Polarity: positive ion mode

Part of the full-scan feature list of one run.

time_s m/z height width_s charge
374 99.513 4.9e3 48 -
374 225.911 4.4e3 16 1
374 332.330 7.2e3 3 1
374 359.189 4.5e3 3 1
374 303.232 2.3e4 3 1
374 840.568 5.8e3 3 1
375 504.308 1.6e4 3 1
375 796.541 2.2e4 3 1
375 801.496 5.0e3 3 1
375 292.655 1.9e4 3 2
375 600.350 6.1e3 3 1
376 757.467 1.6e4 3 -
376 336.310 1.5e4 2 -
376 291.253 3.3e4 2 1
376 568.336 2.7e4 2 1
376 538.244 1.7e4 2 1
376 151.096 8.5e3 2 -
376 782.563 8.1e3 2 1
376 288.600 7.7e3 2 -
376 279.092 7.1e3 4 -
376 329.209 7.1e3 3 -
376 316.232 5.9e3 4 -
376 725.555 5.8e3 2 -
376 560.224 5.7e3 2 -
376 375.204 5.3e3 4 1
376 380.336 5.3e3 2 -
376 467.207 4.6e3 3 -
377 335.278 3.6e4 2 -
377 473.269 3.6e4 2 2
377 454.679 3.0e4 2 -
377 255.631 2.5e4 2 2
377 490.223 1.6e4 3 1
377 365.135 1.2e4 2 1
377 454.792 7.8e3 2 -
377 492.742 6.4e3 2 -
377 510.215 6.1e3 3 -
377 484.252 5.4e3 2 2
377 256.128 5.2e3 3 -
377 691.462 4.8e3 3 -
377 907.573 4.4e3 2 -
377 713.443 3.5e4 3 1
377 945.522 1.5e4 2 1
377 282.277 1.2e4 3 1
377 433.233 1.1e4 3 1
377 472.214 9.1e3 3 -
377 465.276 5.3e3 2 2
377 431.186 4.7e3 3 -
377 604.302 4.5e3 2 1
377 282.281 1.1e4 3 1
377 502.345 8.2e3 1 -
377 739.906 5.8e3 2 2
378 486.301 2.0e4 3 2
378 513.261 2.0e4 2 2
378 647.435 8.1e3 4 1
378 472.767 7.9e3 3 -
378 971.593 6.8e3 3 1
378 463.762 5.9e3 3 2
378 987.567 5.1e4 2 1
378 482.736 1.3e4 3 2
378 450.356 9.8e3 3 1
378 752.942 8.5e3 3 -
378 993.123 7.9e3 2 -
378 792.431 5.5e3 2 2
378 474.754 4.7e3 3 -
378 259.658 2.2e4 4 2
378 502.108 1.8e4 2 -
378 297.149 1.0e4 4 2
378 503.280 9.6e3 3 -
378 565.314 6.3e3 5 -
378 926.515 5.7e3 3 1
378 685.392 5.5e3 3 1
378 159.947 4.8e3 5 -
378 760.932 4.8e3 2 2
378 989.587 4.4e3 3 -
379 515.545 3.9e4 2 -
379 184.074 3.9e4 4 1
379 280.170 3.8e4 4 -
379 524.300 3.7e4 3 2
379 267.943 3.2e4 3 -
379 754.990 3.0e4 2 2
379 289.177 2.0e4 4 2
379 269.647 1.9e4 5 -
379 991.989 1.9e4 2 -
379 500.679 1.8e4 2 -
379 500.855 1.8e4 2 -
379 177.957 1.6e4 4 -
379 525.300 1.6e4 3 2
379 269.160 1.4e4 3 -
379 517.313 1.3e4 3 2
379 351.201 1.2e4 3 3
379 522.797 1.1e4 3 1
379 374.188 1.1e4 4 2
379 499.526 1.1e4 2 -
379 521.638 9.3e3 2 3
379 557.290 8.3e3 3 -
379 997.680 7.5e3 3 1
379 771.964 7.3e3 2 2
379 566.287 6.1e3 2 -
379 336.220 5.6e3 3 -
379 796.972 5.5e3 3 -
379 298.144 5.4e3 4 2
379 763.263 5.0e3 2 2
379 773.966 4.8e3 2 2
379 140.543 4.8e3 4 -
379 296.055 4.4e3 3 -
379 526.301 5.2e4 3 2
379 356.529 4.4e4 3 3
379 280.174 3.8e4 3 -
379 765.979 3.4e4 3 2
379 258.643 1.4e4 3 -
379 534.790 1.1e4 3 1
379 342.336 8.6e3 3 -
379 543.274 7.8e3 3 2
379 595.264 7.6e3 4 1
379 268.318 7.1e3 3 -
379 485.775 7.0e3 3 -
379 641.365 6.6e3 3 -
379 148.532 5.4e3 4 -
379 564.770 5.3e3 3 -
379 516.049 5.1e3 2 -
379 730.402 4.6e3 3 2
379 260.658 4.4e3 3 -
379 564.314 2.3e4 4 -
379 366.336 1.6e4 3 -
379 797.475 1.5e4 3 2
379 502.285 1.1e4 2 -
379 805.466 1.1e4 3 2
379 788.980 7.8e3 3 2
379 291.617 6.1e3 3 -
380 597.282 3.7e4 5 -
380 518.732 2.3e4 4 -
380 557.796 1.4e4 4 2
380 565.781 1.2e4 3 1
380 598.278 1.1e4 5 1
380 475.215 1.0e4 4 -
380 277.665 9.6e3 4 -
380 603.410 8.2e3 4 -
380 309.625 5.1e4 5 2
380 520.327 4.7e4 5 1
380 277.154 2.1e4 5 -
380 444.366 1.7e4 2 -
380 318.617 9.1e3 6 -
380 775.982 7.5e3 3 2
380 602.273 7.3e3 5 -
380 528.320 2.9e4 3 2
380 301.634 1.8e4 5 2
380 559.383 1.3e4 4 -
380 318.118 9.1e3 5 -
380 240.099 7.8e3 3 -
380 299.169 5.0e3 5 -
381 576.655 6.7e3 3 -
381 586.305 6.6e3 5 1
381 619.265 4.3e3 5 -
381 603.297 2.2e4 3 -
381 522.589 1.0e4 2 -
381 618.246 5.4e3 5 -
381 665.257 4.5e3 5 1
381 365.136 1.2e4 4 1
381 532.619 9.0e3 3 -
381 272.666 6.6e3 3 -
381 399.250 2.6e4 3 -
381 606.308 8.4e3 3 1
381 553.312 6.6e3 4 1
382 471.330 2.9e4 3 -
382 516.383 9.7e3 3 1
382 560.409 6.7e3 3 1
382 488.583 6.2e3 2 -
382 165.986 4.5e3 3 -
382 337.274 1.1e4 4 1
382 422.324 9.5e3 3 1
382 435.309 5.9e3 4 2
382 437.201 5.1e3 4 -
382 332.332 4.3e4 3 1
382 427.306 3.5e4 4 -
382 400.546 3.3e4 3 1
382 472.359 1.5e4 3 -
382 473.264 1.2e4 4 1
382 509.287 7.0e3 4 1
382 531.266 6.9e3 3 1
382 465.260 5.6e3 4 1
382 315.180 4.9e3 4 -
383 383.278 2.5e4 4 -
383 142.977 2.0e4 6 -
383 428.332 1.3e4 4 1
383 271.154 9.0e3 5 1
383 547.234 7.4e3 4 1
383 405.462 4.8e3 2 -
383 225.911 4.7e3 7 -
383 123.040 9.0e3 8 -
383 272.933 5.1e3 5 -
383 406.262 3.2e4 4 1
383 97.992 2.6e4 8 -
383 214.917 2.5e4 6 -
383 81.521 1.9e4 8 -
383 143.997 9.9e3 7 -
383 167.012 9.2e3 6 -
383 255.945 7.7e3 5 -
383 184.003 7.7e3 3 -
383 239.966 5.8e3 6 -
383 408.289 5.7e3 4 1
